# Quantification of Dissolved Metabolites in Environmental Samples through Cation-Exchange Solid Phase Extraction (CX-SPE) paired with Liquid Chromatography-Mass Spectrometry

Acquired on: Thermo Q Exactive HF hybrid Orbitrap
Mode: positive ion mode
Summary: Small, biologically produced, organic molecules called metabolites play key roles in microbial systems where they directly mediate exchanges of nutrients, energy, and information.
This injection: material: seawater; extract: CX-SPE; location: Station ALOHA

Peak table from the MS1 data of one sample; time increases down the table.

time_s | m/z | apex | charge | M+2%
40 | 141.113 | 2.5e4 | - | -
40 | 245.113 | 2.0e4 | - | -
41 | 162.103 | 3.1e4 | - | -
41 | 105.034 | 1.8e4 | - | -
42 | 164.007 | 5.1e4 | - | -
42 | 179.064 | 3.6e4 | - | -
42 | 189.114 | 3.4e4 | - | -
42 | 680.480 | 2.8e4 | - | -
42 | 392.192 | 1.6e4 | - | -
42 | 89.035 | 1.6e4 | - | -
43 | 121.076 | 1.8e4 | - | -
43 | 82.053 | 1.7e4 | - | -
43 | 225.123 | 1.6e4 | - | -
44 | 411.261 | 2.5e4 | - | -
44 | 461.273 | 2.1e4 | - | -
44 | 163.087 | 1.8e4 | - | -
44 | 94.053 | 1.6e4 | - | -
45 | 141.066 | 2.0e4 | - | -
45 | 67.030 | 1.9e4 | - | -
45 | 218.211 | 1.8e4 | - | -
45 | 209.129 | 1.7e4 | - | -
45 | 273.146 | 1.7e4 | - | -
46 | 294.033 | 3.6e4 | - | -
46 | 251.055 | 2.9e4 | - | -
46 | 315.218 | 2.2e4 | - | -
46 | 209.013 | 2.1e4 | - | -
46 | 89.060 | 2.0e4 | - | -
46 | 308.197 | 2.0e4 | - | -
46 | 416.373 | 1.7e4 | - | -
46 | 180.113 | 1.7e4 | - | -
47 | 214.126 | 5.2e4 | - | -
47 | 318.300 | 2.1e4 | - | -
47 | 113.046 | 1.8e4 | - | -
47 | 119.086 | 1.7e4 | - | -
48 | 166.975 | 7.6e4 | - | -
49 | 261.160 | 2.5e4 | - | -
49 | 215.103 | 2.4e4 | - | -
49 | 363.191 | 2.3e4 | - | -
49 | 340.123 | 2.2e4 | - | -
49 | 158.081 | 1.9e4 | - | -
49 | 107.086 | 1.6e4 | - | -
50 | 353.207 | 3.4e4 | - | -
50 | 399.347 | 2.6e4 | - | -
50 | 281.150 | 2.1e4 | - | -
50 | 277.155 | 1.9e4 | - | -
50 | 141.113 | 1.9e4 | - | -
50 | 255.207 | 1.7e4 | - | -
50 | 165.139 | 1.6e4 | - | -
50 | 96.058 | 2.4e4 | - | -
51 | 91.042 | 2.4e4 | - | -
51 | 398.994 | 2.0e4 | - | -
51 | 657.255 | 1.8e4 | - | -
51 | 393.291 | 1.8e4 | - | -
51 | 385.197 | 1.7e4 | - | -
52 | 101.060 | 1.8e4 | - | -
52 | 177.113 | 1.8e4 | - | -
52 | 294.134 | 1.8e4 | - | -
53 | 149.060 | 1.6e4 | - | -
53 | 170.129 | 1.6e4 | - | -
53 | 120.056 | 1.6e4 | - | -
54 | 80.948 | 3.9e4 | - | -
54 | 131.163 | 2.7e4 | - | -
54 | 372.961 | 2.6e4 | - | -
54 | 164.093 | 1.6e4 | - | -
55 | 439.211 | 1.9e4 | - | -
56 | 60.067 | 4.0e4 | - | -
56 | 240.142 | 1.7e4 | - | -
57 | 218.211 | 2.2e4 | - | -
57 | 173.071 | 1.8e4 | - | -
58 | 512.504 | 2.5e4 | - | -
58 | 167.154 | 2.2e4 | - | -
58 | 259.148 | 2.0e4 | - | -
58 | 233.915 | 1.7e4 | - | -
59 | 113.084 | 1.6e4 | - | -
60 | 179.118 | 2.2e4 | - | -
60 | 506.040 | 2.1e4 | - | -
61 | 152.071 | 2.3e4 | - | -
61 | 289.249 | 2.0e4 | - | -
62 | 456.027 | 7.7e4 | - | -
62 | 229.118 | 4.1e4 | - | -
62 | 458.025 | 4.0e4 | - | -
62 | 467.147 | 4.0e4 | - | -
62 | 506.206 | 2.9e4 | - | -
62 | 475.297 | 2.8e4 | - | -
62 | 226.122 | 2.7e4 | - | -
62 | 239.149 | 2.4e4 | - | -
62 | 132.056 | 2.3e4 | - | -
62 | 175.098 | 2.1e4 | - | -
62 | 194.129 | 2.0e4 | - | -
62 | 385.197 | 2.0e4 | - | -
63 | 431.014 | 6.8e4 | - | -
63 | 397.974 | 5.1e4 | - | -
63 | 251.991 | 5.0e4 | - | -
63 | 286.249 | 3.6e4 | - | -
63 | 391.190 | 2.5e4 | - | -
63 | 244.118 | 1.7e4 | - | -
64 | 412.390 | 3.5e4 | - | -
64 | 474.145 | 3.3e4 | - | -
64 | 224.100 | 2.5e4 | - | -
64 | 158.118 | 2.2e4 | - | -
64 | 422.202 | 1.7e4 | - | -
64 | 370.234 | 1.7e4 | - | -
64 | 452.322 | 1.6e4 | - | -
66 | 256.059 | 7.5e4 | - | -
66 | 120.081 | 3.9e4 | - | -
66 | 249.124 | 3.3e4 | - | -
66 | 150.128 | 2.7e4 | - | -
66 | 399.972 | 2.5e4 | - | -
66 | 140.143 | 2.5e4 | - | -
66 | 540.535 | 2.4e4 | - | -
66 | 234.185 | 2.4e4 | - | -
66 | 663.454 | 2.2e4 | - | -
66 | 227.379 | 2.1e4 | - | -
66 | 226.053 | 2.0e4 | - | -
66 | 177.113 | 1.7e4 | - | -
66 | 420.121 | 8.2e4 | - | -
66 | 339.621 | 7.7e4 | - | -
66 | 112.062 | 4.8e4 | - | -
66 | 246.243 | 3.6e4 | - | -
66 | 106.066 | 3.6e4 | - | -
66 | 407.050 | 3.0e4 | - | -
66 | 120.056 | 2.9e4 | - | -
66 | 182.190 | 2.7e4 | - | -
66 | 369.135 | 2.7e4 | - | -
66 | 406.057 | 2.7e4 | - | -
66 | 505.120 | 2.7e4 | - | -
66 | 247.166 | 2.5e4 | - | -
66 | 164.107 | 2.5e4 | - | -
66 | 207.124 | 2.2e4 | - | -
66 | 220.169 | 2.1e4 | - | -
66 | 82.053 | 1.7e4 | - | -
66 | 224.092 | 1.7e4 | - | -
67 | 105.045 | 1.2e5 | - | -
67 | 227.212 | 9.0e4 | - | -
67 | 163.098 | 5.4e4 | - | -
67 | 371.092 | 3.3e4 | - | -
67 | 315.218 | 2.3e4 | - | -
67 | 161.096 | 2.2e4 | - | -
67 | 449.265 | 1.9e4 | - | -
67 | 61.061 | 1.9e4 | - | -
67 | 294.134 | 1.8e4 | - | -
68 | 290.269 | 7.3e4 | - | -
68 | 314.179 | 2.6e4 | - | -
68 | 288.144 | 2.4e4 | - | -
68 | 371.229 | 2.3e4 | - | -
68 | 216.124 | 2.2e4 | - | -
68 | 166.086 | 2.2e4 | - | -
68 | 657.255 | 2.1e4 | - | -
68 | 410.375 | 2.1e4 | - | -
68 | 227.184 | 2.0e4 | - | -
68 | 226.211 | 1.8e4 | - | -
68 | 246.134 | 1.8e4 | - | -
68 | 453.190 | 1.7e4 | - | -
68 | 252.025 | 1.6e4 | - | -
69 | 261.160 | 2.4e4 | - | -
69 | 89.060 | 1.7e4 | - | -
69 | 136.112 | 1.7e4 | - | -
69 | 145.134 | 1.6e4 | - | -
70 | 198.149 | 2.2e4 | - | -
70 | 194.129 | 2.0e4 | - | -
70 | 152.118 | 1.8e4 | - | -
70 | 198.113 | 1.6e4 | - | -
71 | 353.936 | 8.0e4 | - | -
71 | 503.124 | 6.1e4 | - | -
71 | 139.050 | 4.4e4 | - | -
71 | 140.986 | 4.2e4 | - | -
71 | 447.160 | 4.0e4 | - | -
71 | 461.139 | 3.1e4 | - | -
71 | 108.056 | 2.5e4 | - | -
71 | 579.689 | 2.3e4 | - | -
71 | 175.098 | 2.3e4 | - | -
71 | 82.066 | 2.1e4 | - | -
71 | 352.321 | 2.0e4 | - | -
71 | 149.060 | 1.8e4 | - | -
72 | 656.253 | 8.1e4 | - | -
72 | 148.087 | 5.1e4 | - | -
72 | 578.275 | 4.4e4 | - | -
72 | 302.305 | 4.1e4 | - | -
72 | 133.064 | 4.1e4 | - | -
72 | 213.160 | 3.3e4 | - | -
72 | 315.301 | 2.6e4 | - | -
72 | 506.040 | 2.3e4 | - | -
72 | 286.201 | 2.2e4 | - | -
72 | 255.207 | 1.9e4 | - | -
72 | 354.336 | 1.8e4 | - | -
72 | 218.211 | 1.8e4 | - | -
72 | 188.129 | 1.7e4 | - | -
72 | 156.138 | 1.7e4 | - | -
72 | 217.089 | 1.6e4 | - | -
73 | 126.077 | 3.3e4 | - | -
74 | 115.051 | 2.0e4 | - | -
74 | 277.155 | 1.9e4 | - | -
74 | 164.118 | 1.8e4 | - | -
75 | 236.082 | 3.1e4 | - | -
75 | 135.067 | 1.9e4 | - | -
76 | 145.986 | 1.9e4 | - | -
76 | 371.327 | 1.7e4 | - | -
77 | 241.155 | 5.1e4 | - | -
77 | 355.934 | 4.0e4 | - | -
77 | 163.087 | 2.3e4 | - | -
